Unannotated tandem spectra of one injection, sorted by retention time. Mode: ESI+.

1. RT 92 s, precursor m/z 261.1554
167.0507 : 100
206.0757 : 96
205.0669 : 82
105.0611 : 68
219.0789 : 63
120.0729 : 60
86.0912 : 54
79.0456 : 49
135.0721 : 47
144.0461 : 45
146.0862 : 44
246.0524 : 43
106.0537 : 41
116.0538 : 38
94.0195 : 35
207.0795 : 35
104.0969 : 32
154.0550 : 31
93.0604 : 30
217.0629 : 29
60.0362 : 28
103.0466 : 27
57.0656 : 27
124.0700 : 27
187.0895 : 26
195.0860 : 26
191.0516 : 26
132.0706 : 25
151.0436 : 25
180.0585 : 24
54.0262 : 24
113.0245 : 24
81.0654 : 23
88.0688 : 23
166.0510 : 23
232.0729 : 22

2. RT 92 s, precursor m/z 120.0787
77.0313 : 100
51.0168 : 50
53.0312 : 18
65.0316 : 17
91.0455 : 17
67.0222 : 13
80.0421 : 11
79.0325 : 7
52.0192 : 7
92.0491 : 7
78.0342 : 6
93.0476 : 6
55.0466 : 6
102.0375 : 5
81.0437 : 5
107.0643 : 5
52.9936 : 4
106.0537 : 4
50.0068 : 3
94.0567 : 3
54.0244 : 3
67.0480 : 3
94.0349 : 3
79.0479 : 3
53.0160 : 3
103.0460 : 2
56.0476 : 2
76.0102 : 2

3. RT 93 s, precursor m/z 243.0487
243.0448 : 100
228.1065 : 2
152.0622 : 1
226.0833 : 1
218.1091 : 1
105.0593 : 1
150.0301 : 1
188.1000 : 1
120.0709 : 1
124.0900 : 1

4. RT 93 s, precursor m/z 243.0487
105.0628 : 100
79.0494 : 28
80.0489 : 16
71.0656 : 15
91.0448 : 14
58.0598 : 12
77.0315 : 12
106.0640 : 12
121.0569 : 11
155.0287 : 8
139.1142 : 8
171.0927 : 8
56.0420 : 7
108.0733 : 7
172.0931 : 7
191.0753 : 7
109.0566 : 7
218.0794 : 6
93.0515 : 6
118.0312 : 6
103.0480 : 5
141.0645 : 5
78.0348 : 5
182.0542 : 5
106.0372 : 4
160.9657 : 4
96.0710 : 4
142.0550 : 4
70.0563 : 4
189.0356 : 4
200.1253 : 4
154.0609 : 4
187.0177 : 3
136.0883 : 3
152.1249 : 3
144.0799 : 3

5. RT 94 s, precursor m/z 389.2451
389.2416 : 100
108.0367 : 36
217.0650 : 32
128.1332 : 31
172.0706 : 26
92.0403 : 25
106.0551 : 24
185.0960 : 23
150.0385 : 22
195.0804 : 21
136.0657 : 20
282.0948 : 19
126.0431 : 19
162.0440 : 19
169.0678 : 17
210.0842 : 16
298.1244 : 16
234.1163 : 15
249.0884 : 15
120.0709 : 15
190.0750 : 14
358.1352 : 13
179.0827 : 13
296.1043 : 13
211.0539 : 12
363.1590 : 12
262.0839 : 12
259.1098 : 12
87.0411 : 12
229.1153 : 11
246.1044 : 11
216.0616 : 10
167.0529 : 10
173.1041 : 10
130.0633 : 9
176.1365 : 8

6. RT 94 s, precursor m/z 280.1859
152.0676 : 100
170.1051 : 62
223.0809 : 52
267.9799 : 48
137.1005 : 42
239.0704 : 42
262.1706 : 38
214.0715 : 35
195.0826 : 29
169.0647 : 27
156.1043 : 26
264.1499 : 25
207.9908 : 24
183.0192 : 19
235.9482 : 14
155.1034 : 12
236.0303 : 12
235.1273 : 10
235.0801 : 10
253.0702 : 7

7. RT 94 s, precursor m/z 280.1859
262.1734 : 100
255.1113 : 99
152.0602 : 78
262.2019 : 73
61.0051 : 71
95.0815 : 64
263.1724 : 58
168.1032 : 58
233.1465 : 55
193.0300 : 54
130.0567 : 53
187.0906 : 52
197.1215 : 52
204.1343 : 50
210.1060 : 50
109.0563 : 49
163.1203 : 49
81.0631 : 49
223.0861 : 46
164.0344 : 44
69.0251 : 44
250.9513 : 42
209.1048 : 42
235.0730 : 41
96.0736 : 41
236.0952 : 37
67.0487 : 35
160.1015 : 34
122.0901 : 33
100.0672 : 32
107.0555 : 31
235.1176 : 31
158.0469 : 30
113.0855 : 29
234.1607 : 29
166.1497 : 29

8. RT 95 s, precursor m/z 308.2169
308.2134 : 100
290.2011 : 22
263.0714 : 6
136.0710 : 3
264.0737 : 3
73.0194 : 2
293.8893 : 2
291.2042 : 2
108.0786 : 2
264.0168 : 2
126.0196 : 2
233.1165 : 2
262.2015 : 2
281.2179 : 2
200.0788 : 1
70.0563 : 1
292.2180 : 1
75.0510 : 1
55.0474 : 1
124.0114 : 1
150.1242 : 1
100.0106 : 1
283.0876 : 1
237.0550 : 1
142.0237 : 1
96.0388 : 1
223.0975 : 1
206.0795 : 1
120.0724 : 1
164.0510 : 1
240.0566 : 1
86.0909 : 1
206.1531 : 1
122.0485 : 1
267.1565 : 1
253.0811 : 1

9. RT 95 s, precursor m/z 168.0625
109.0908 : 100
151.0296 : 69
84.0328 : 62
152.0272 : 60
141.0443 : 54
112.0979 : 52
107.9978 : 51
150.0432 : 48
58.0563 : 45
122.0485 : 45
140.0963 : 44
141.1306 : 43
56.9598 : 42
111.0709 : 41
98.0858 : 40
113.0313 : 40
59.0529 : 40
53.0298 : 40
81.0247 : 37
115.0443 : 33
72.0765 : 31
126.0995 : 26
105.0231 : 25
97.0932 : 22
85.0295 : 20
140.0145 : 18
109.0583 : 12

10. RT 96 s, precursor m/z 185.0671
160.0647 : 100
143.1487 : 83
145.0642 : 78
83.0439 : 72
146.0484 : 70
158.1613 : 67
83.0800 : 66
126.0870 : 60
105.0235 : 52
57.0255 : 51
57.0612 : 49
86.0876 : 49
169.0665 : 48
169.9766 : 45
130.0549 : 42
84.9512 : 41
120.0391 : 36
98.0525 : 36
143.0550 : 34
113.0485 : 33
167.0569 : 31
170.0851 : 30
144.0692 : 25
131.0718 : 19
172.0291 : 19
121.0629 : 18
129.0950 : 17
168.0971 : 15
158.8102 : 14
160.9559 : 9

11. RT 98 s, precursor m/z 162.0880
77.0319 : 100
120.0719 : 83
91.0474 : 58
93.0516 : 41
106.0569 : 26
92.0431 : 26
80.0468 : 25
118.0586 : 23
65.0324 : 22
55.0112 : 19
53.0322 : 17
134.0533 : 16
67.0348 : 15
104.0421 : 15
79.0477 : 15
105.0477 : 14
66.0389 : 13
81.0268 : 13
119.0643 : 13
103.0473 : 10
67.0469 : 10
89.0298 : 9
105.0611 : 9
51.0174 : 8
95.0289 : 8
115.0475 : 7
78.0394 : 7
142.0616 : 7
68.0522 : 7
55.0486 : 6
121.0733 : 6
68.9733 : 5
78.0259 : 5
160.0687 : 5
136.0679 : 5
81.0510 : 5

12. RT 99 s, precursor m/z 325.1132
160.0660 : 100
120.0359 : 77
164.1046 : 69
57.0653 : 51
119.0603 : 51
93.0613 : 48
110.0878 : 43
140.0371 : 41
91.0458 : 39
55.0126 : 39
198.0854 : 38
105.0620 : 36
103.0497 : 35
77.0359 : 33
236.1115 : 33
136.0728 : 33
132.0369 : 33
242.0934 : 32
70.0575 : 32
169.0846 : 32
159.0862 : 31
233.0761 : 31
94.0262 : 30
67.0475 : 30
129.0543 : 28
182.0734 : 28
83.0521 : 27
209.0695 : 27
148.0303 : 27
122.0528 : 25
214.0587 : 25
236.0901 : 24
93.0474 : 24
108.0785 : 24
68.9887 : 23
262.0898 : 23

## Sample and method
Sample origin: Antarctic bacteria
Instrument: Agilent QTOF
Preparation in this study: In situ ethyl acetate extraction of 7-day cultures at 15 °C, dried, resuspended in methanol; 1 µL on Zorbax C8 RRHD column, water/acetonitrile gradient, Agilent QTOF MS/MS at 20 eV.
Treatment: sodium nitroprusside (SNP)
Title: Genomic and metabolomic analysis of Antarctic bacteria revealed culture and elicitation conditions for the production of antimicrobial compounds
